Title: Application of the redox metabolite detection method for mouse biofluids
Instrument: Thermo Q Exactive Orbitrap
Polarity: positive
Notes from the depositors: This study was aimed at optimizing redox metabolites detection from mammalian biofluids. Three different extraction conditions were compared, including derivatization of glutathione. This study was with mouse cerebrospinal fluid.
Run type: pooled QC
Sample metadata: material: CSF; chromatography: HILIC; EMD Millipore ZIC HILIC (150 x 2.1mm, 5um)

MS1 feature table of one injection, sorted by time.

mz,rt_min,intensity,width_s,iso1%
198.113,0.74,2.4e4,21,-
310.222,0.74,2.2e4,17,-
657.584,0.77,4.4e4,14,-
224.186,0.77,3.3e4,30,-
891.817,0.77,2.7e4,17,-
286.117,0.79,4.7e4,81,-
225.196,0.79,3.6e4,71,-
91.054,0.79,3.1e4,18,-
125.096,0.79,3.1e4,8,-
346.310,0.82,4.4e4,137,-
139.087,0.82,2.7e4,23,-
477.325,0.82,2.6e4,12,-
235.154,0.84,3.9e4,77,-
792.706,0.84,3.9e4,108,-
588.446,0.84,2.7e4,21,-
752.513,0.84,2.5e4,14,-
769.709,0.87,3.5e4,51,-
264.253,0.87,3.1e4,53,-
326.146,0.87,2.8e4,11,-
126.091,0.87,2.5e4,14,-
337.143,0.89,3.0e4,20,-
280.175,0.89,2.8e4,14,-
811.756,0.89,2.7e4,9,-
170.154,0.89,2.3e4,17,-
118.065,0.92,2.6e4,17,-
926.813,0.94,4.3e4,99,-
521.439,0.94,3.9e4,20,-
99.055,0.94,3.6e4,81,-
616.477,0.94,3.5e4,14,-
279.180,0.94,3.4e4,59,-
934.872,0.94,3.3e4,84,-
337.296,0.94,3.0e4,71,-
516.389,0.94,2.9e4,33,-
137.107,0.94,2.6e4,17,-
83.085,0.94,2.0e4,9,-
285.200,0.97,3.8e4,57,-
220.182,0.97,3.4e4,87,-
291.253,0.97,3.2e4,57,-
118.086,0.97,3.2e4,30,-
152.118,0.97,2.6e4,15,-
251.070,0.99,3.7e4,78,-
154.134,0.99,3.4e4,8,-
143.107,0.99,3.3e4,36,-
136.112,0.99,3.0e4,20,-
172.097,0.99,2.8e4,35,-
384.310,0.99,2.6e4,17,-
389.397,0.99,2.4e4,12,-
165.139,0.99,2.4e4,14,-
207.017,1.02,3.4e4,47,-
344.892,1.02,2.7e4,18,-
127.087,1.04,3.7e4,78,-
369.351,1.04,3.1e4,11,-
378.260,1.04,2.8e4,14,-
173.154,1.04,2.8e4,21,-
240.142,1.04,2.6e4,9,-
168.123,1.07,4.0e4,107,-
294.263,1.07,3.0e4,20,-
612.181,1.07,2.7e4,11,-
136.076,1.07,2.5e4,14,-
130.155,1.09,2.5e4,11,-
478.388,1.09,2.5e4,8,-
195.138,1.09,2.4e4,21,-
220.198,1.09,2.2e4,9,-
404.236,1.09,1.8e4,14,-
98.096,1.12,2.5e4,9,-
266.914,1.14,4.7e4,80,-
124.039,1.14,3.8e4,48,-
290.884,1.17,3.1e4,17,-
189.122,1.17,2.9e4,12,-
74.060,1.17,2.8e4,20,-
158.190,1.17,2.6e4,20,-
131.118,1.22,3.2e4,30,-
686.200,1.22,3.1e4,33,-
236.113,1.22,3.0e4,39,-
169.977,1.22,2.4e4,11,-
89.071,1.22,2.4e4,17,-
173.119,1.24,3.3e4,38,-
189.148,1.24,3.0e4,23,-
249.206,1.24,2.7e4,36,-
392.167,1.24,2.7e4,26,-
445.331,1.24,2.7e4,9,-
461.272,1.24,2.5e4,27,-
277.237,1.27,2.3e4,14,-
109.101,1.27,2.2e4,15,-
685.615,1.29,3.4e4,59,-
91.054,1.29,3.3e4,30,-
835.756,1.29,3.3e4,66,-
74.104,1.29,3.3e4,12,-
156.149,1.29,2.9e4,15,-
154.134,1.29,2.9e4,11,-
235.180,1.29,2.9e4,23,-
73.076,1.32,3.2e4,9,-
111.117,1.32,3.1e4,45,-
79.021,1.32,3.0e4,24,-
355.284,1.32,2.6e4,11,-
141.102,1.32,2.3e4,14,-
88.021,1.32,2.2e4,14,-
247.226,1.34,3.2e4,24,-
240.142,1.37,2.9e4,27,-
193.159,1.37,2.3e4,18,-
